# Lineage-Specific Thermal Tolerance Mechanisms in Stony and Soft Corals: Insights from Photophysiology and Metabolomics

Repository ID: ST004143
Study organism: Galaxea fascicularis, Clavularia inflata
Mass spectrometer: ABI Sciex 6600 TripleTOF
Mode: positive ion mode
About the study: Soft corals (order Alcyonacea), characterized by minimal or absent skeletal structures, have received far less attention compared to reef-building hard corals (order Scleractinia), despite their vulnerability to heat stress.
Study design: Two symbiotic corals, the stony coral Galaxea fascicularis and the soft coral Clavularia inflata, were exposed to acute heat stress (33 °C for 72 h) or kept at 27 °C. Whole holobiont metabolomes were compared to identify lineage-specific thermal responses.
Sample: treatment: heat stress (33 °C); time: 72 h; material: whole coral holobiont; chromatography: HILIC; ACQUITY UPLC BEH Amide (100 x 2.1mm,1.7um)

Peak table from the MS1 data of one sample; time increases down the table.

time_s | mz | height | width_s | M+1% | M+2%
14 | 125.082 | 1.2e7 | 4 | - | -
19 | 96.056 | 1.1e7 | 13 | - | -
23 | 629.348 | 8.5e5 | 7 | 45 | -
24 | 225.112 | 8.2e6 | 3 | 14 | -
24 | 207.102 | 4.2e6 | 3 | - | -
24 | 267.123 | 4.1e6 | 3 | - | -
24 | 344.171 | 2.9e6 | 3 | - | -
24 | 349.126 | 1.8e6 | 3 | - | -
24 | 249.112 | 1.7e6 | 4 | - | -
24 | 358.186 | 1.5e6 | 3 | - | -
24 | 193.061 | 1.5e6 | 3 | - | -
25 | 494.388 | 3.4e6 | 3 | 30 | -
25 | 397.404 | 2.0e6 | 3 | - | -
25 | 574.344 | 1.5e6 | 3 | - | -
25 | 477.361 | 1.4e6 | 3 | - | -
25 | 419.386 | 1.4e6 | 3 | - | -
25 | 499.343 | 1.2e6 | 3 | - | -
25 | 521.325 | 9.4e5 | 3 | - | -
26 | 222.973 | 3.6e6 | 4 | - | -
26 | 208.957 | 1.7e6 | 4 | - | -
26 | 247.968 | 1.2e6 | 4 | - | -
27 | 393.352 | 2.3e6 | 3 | - | -
27 | 395.368 | 1.7e6 | 3 | - | -
27 | 504.205 | 1.6e6 | 3 | - | -
27 | 432.177 | 7.1e6 | 3 | 25 | -
27 | 367.336 | 2.0e6 | 3 | - | -
27 | 379.336 | 1.7e6 | 3 | - | -
27 | 576.261 | 1.6e6 | 3 | - | -
28 | 110.071 | 1.2e7 | 6 | - | -
31 | 685.437 | 1.0e7 | 3 | - | -
31 | 564.506 | 3.9e6 | 2 | - | -
31 | 437.341 | 1.2e7 | 5 | - | -
31 | 661.541 | 1.1e7 | 3 | - | -
31 | 327.232 | 9.4e6 | 7 | - | -
31 | 445.368 | 6.5e6 | 3 | - | -
31 | 286.225 | 5.9e6 | 11 | - | -
31 | 235.169 | 4.5e6 | 3 | - | -
31 | 257.226 | 3.3e6 | 3 | - | -
31 | 571.450 | 3.0e6 | 3 | - | -
32 | 577.389 | 1.3e7 | 4 | - | -
32 | 229.195 | 1.2e7 | 4 | - | -
32 | 343.227 | 9.8e6 | 9 | - | -
32 | 561.394 | 8.4e6 | 3 | - | -
32 | 323.200 | 8.3e6 | 3 | - | -
32 | 593.385 | 8.0e6 | 3 | - | -
32 | 205.195 | 7.8e6 | 3 | - | -
32 | 149.132 | 7.4e6 | 4 | - | -
32 | 217.159 | 7.3e6 | 9 | - | -
32 | 505.405 | 7.1e6 | 3 | - | -
32 | 487.358 | 7.0e6 | 3 | - | -
32 | 325.216 | 6.9e6 | 9 | - | -
32 | 313.216 | 6.7e6 | 4 | - | -
32 | 347.222 | 6.2e6 | 6 | - | -
32 | 661.446 | 5.9e6 | 3 | - | -
32 | 315.232 | 4.6e6 | 10 | - | -
32 | 231.174 | 3.3e6 | 6 | - | -
32 | 347.258 | 3.1e6 | 3 | - | -
32 | 288.240 | 2.9e6 | 3 | - | -
32 | 289.216 | 2.6e6 | 3 | - | -
32 | 630.229 | 2.6e6 | 3 | - | -
32 | 259.169 | 2.5e6 | 4 | - | -
33 | 427.357 | 1.1e7 | 3 | - | -
33 | 394.259 | 1.0e7 | 3 | - | -
33 | 439.357 | 1.0e7 | 4 | - | -
33 | 213.164 | 1.0e7 | 7 | - | -
33 | 271.206 | 8.8e6 | 7 | - | -
33 | 643.433 | 8.3e6 | 6 | 44 | -
33 | 376.248 | 8.2e6 | 2 | - | -
33 | 311.200 | 7.6e6 | 4 | - | -
33 | 265.195 | 7.5e6 | 7 | - | -
33 | 602.429 | 6.8e6 | 2 | - | -
33 | 225.127 | 6.4e6 | 7 | - | -
33 | 189.164 | 6.3e6 | 11 | - | -
33 | 396.217 | 6.0e6 | 3 | - | -
33 | 339.232 | 6.0e6 | 7 | - | -
33 | 215.180 | 6.0e6 | 11 | - | -
33 | 419.295 | 5.8e6 | 5 | - | -
33 | 625.425 | 5.5e6 | 4 | - | -
33 | 477.300 | 5.1e6 | 3 | - | -
33 | 481.348 | 4.9e6 | 3 | - | -
33 | 591.260 | 4.8e6 | 3 | - | -
33 | 603.440 | 4.8e6 | 5 | - | -
33 | 431.294 | 3.5e6 | 3 | - | -
33 | 543.239 | 1.1e7 | 2 | - | -
33 | 273.185 | 9.9e6 | 7 | - | -
33 | 285.185 | 9.4e6 | 8 | - | -
33 | 329.248 | 8.5e6 | 6 | - | -
33 | 177.164 | 6.1e6 | 8 | - | -
33 | 329.212 | 5.1e6 | 10 | - | -
33 | 168.093 | 4.8e6 | 4 | - | -
33 | 404.280 | 4.0e6 | 3 | - | -
33 | 374.233 | 3.9e6 | 4 | - | -
34 | 766.452 | 1.2e7 | 3 | 51 | -
34 | 360.254 | 1.1e7 | 5 | - | -
34 | 659.429 | 9.5e6 | 5 | - | -
34 | 153.070 | 8.9e6 | 5 | - | -
34 | 235.148 | 6.6e6 | 5 | - | -
34 | 156.093 | 6.5e6 | 6 | - | -
34 | 197.096 | 5.8e6 | 4 | - | -
34 | 166.078 | 5.1e6 | 5 | - | -
35 | 231.138 | 1.3e7 | 6 | - | -
35 | 253.159 | 1.2e7 | 4 | - | -
35 | 177.091 | 1.2e7 | 5 | - | -
35 | 187.112 | 1.2e7 | 6 | - | -
35 | 211.112 | 1.2e7 | 5 | - | -
35 | 313.180 | 1.2e7 | 8 | - | -
35 | 187.075 | 1.1e7 | 4 | - | -
35 | 295.169 | 1.1e7 | 8 | - | -
35 | 241.195 | 1.1e7 | 4 | - | -
35 | 161.096 | 1.1e7 | 5 | - | -
35 | 175.112 | 1.0e7 | 9 | - | -
35 | 213.091 | 9.8e6 | 3 | - | -
35 | 135.117 | 9.6e6 | 9 | - | -
35 | 257.154 | 9.5e6 | 5 | - | -
35 | 173.096 | 9.3e6 | 6 | - | -
35 | 227.143 | 8.8e6 | 5 | - | -
35 | 418.259 | 8.7e6 | 6 | - | -
35 | 771.407 | 8.5e6 | 3 | - | -
35 | 168.081 | 8.2e6 | 7 | - | -
35 | 163.075 | 8.2e6 | 4 | - | -
35 | 185.096 | 8.0e6 | 5 | - | -
35 | 129.070 | 7.9e6 | 5 | - | -
35 | 221.133 | 7.8e6 | 7 | - | -
35 | 159.080 | 7.8e6 | 7 | - | -
35 | 207.117 | 7.7e6 | 7 | - | -
35 | 254.198 | 7.5e6 | 4 | - | -
35 | 372.217 | 7.4e6 | 3 | - | -
35 | 436.252 | 7.3e6 | 5 | - | -
35 | 249.164 | 7.3e6 | 7 | - | -
35 | 147.080 | 7.0e6 | 3 | - | -
35 | 171.080 | 6.9e6 | 4 | - | -
35 | 239.143 | 6.8e6 | 5 | - | -
35 | 193.101 | 6.3e6 | 7 | - | -
35 | 243.174 | 6.3e6 | 10 | - | -
35 | 151.075 | 5.8e6 | 7 | - | -
35 | 183.080 | 5.8e6 | 3 | - | -
35 | 142.078 | 5.7e6 | 6 | - | -
35 | 247.133 | 5.4e6 | 3 | - | -
35 | 209.096 | 5.4e6 | 3 | - | -
35 | 152.062 | 5.2e6 | 7 | - | -
35 | 141.070 | 5.2e6 | 8 | - | -
35 | 177.127 | 4.8e6 | 10 | - | -
35 | 180.093 | 4.3e6 | 3 | - | -
35 | 178.078 | 4.1e6 | 5 | - | -
35 | 319.167 | 4.0e6 | 3 | - | -
35 | 433.270 | 1.3e7 | 4 | - | -
35 | 175.148 | 1.3e7 | 10 | - | -
35 | 237.164 | 9.5e6 | 5 | - | -
35 | 199.112 | 9.4e6 | 6 | - | -
35 | 657.415 | 9.0e6 | 5 | - | -
35 | 179.085 | 8.7e6 | 7 | - | -
35 | 255.174 | 7.6e6 | 7 | - | -
35 | 201.127 | 7.3e6 | 10 | - | -
35 | 115.054 | 7.2e6 | 6 | - | -
35 | 658.419 | 6.6e6 | 4 | - | -
35 | 93.070 | 6.3e6 | 9 | - | -
35 | 623.410 | 5.9e6 | 5 | - | -
35 | 128.062 | 5.6e6 | 8 | - | -
35 | 123.117 | 5.1e6 | 10 | - | -
35 | 229.159 | 5.0e6 | 10 | - | -
35 | 165.127 | 4.6e6 | 9 | - | -
35 | 381.242 | 3.4e6 | 5 | - | -
35 | 205.159 | 3.4e6 | 7 | - | -
36 | 163.112 | 1.2e7 | 9 | - | -
36 | 537.373 | 1.2e7 | 2 | - | -
36 | 364.240 | 1.0e7 | 3 | - | -
36 | 361.253 | 9.5e6 | 4 | - | -
36 | 340.227 | 8.5e6 | 5 | - | -
36 | 373.252 | 8.0e6 | 4 | - | -
36 | 149.096 | 7.8e6 | 6 | - | -
36 | 215.143 | 7.7e6 | 10 | - | -
36 | 596.410 | 7.1e6 | 5 | - | -
36 | 233.154 | 7.0e6 | 9 | - | -
36 | 295.206 | 7.0e6 | 3 | - | -
36 | 267.174 | 6.4e6 | 7 | - | -
36 | 221.154 | 6.0e6 | 8 | - | -
36 | 298.274 | 6.0e6 | 3 | - | -
36 | 569.399 | 5.9e6 | 3 | - | -
36 | 189.127 | 5.7e6 | 9 | - | -
36 | 247.169 | 5.5e6 | 3 | - | -
36 | 277.195 | 5.3e6 | 6 | - | -
36 | 331.191 | 5.3e6 | 9 | - | -
36 | 307.206 | 5.2e6 | 5 | - | -
36 | 399.269 | 5.2e6 | 5 | - | -
36 | 398.269 | 5.0e6 | 5 | - | -
36 | 109.065 | 4.7e6 | 3 | - | -
36 | 247.148 | 4.3e6 | 4 | - | -
36 | 275.179 | 4.0e6 | 5 | - | -
36 | 283.169 | 3.9e6 | 6 | - | -
36 | 293.190 | 3.6e6 | 3 | - | -
36 | 613.388 | 3.6e6 | 5 | - | -
36 | 289.195 | 3.2e6 | 4 | - | -
36 | 219.117 | 2.5e6 | 3 | - | -
37 | 551.264 | 1.2e7 | 3 | 31 | -
37 | 263.179 | 1.1e7 | 8 | - | -
37 | 580.388 | 1.1e7 | 4 | - | -
37 | 455.335 | 1.1e7 | 5 | - | -
37 | 380.258 | 1.1e7 | 4 | - | -
37 | 245.154 | 1.0e7 | 7 | - | -
37 | 551.315 | 9.0e6 | 7 | 53 | -
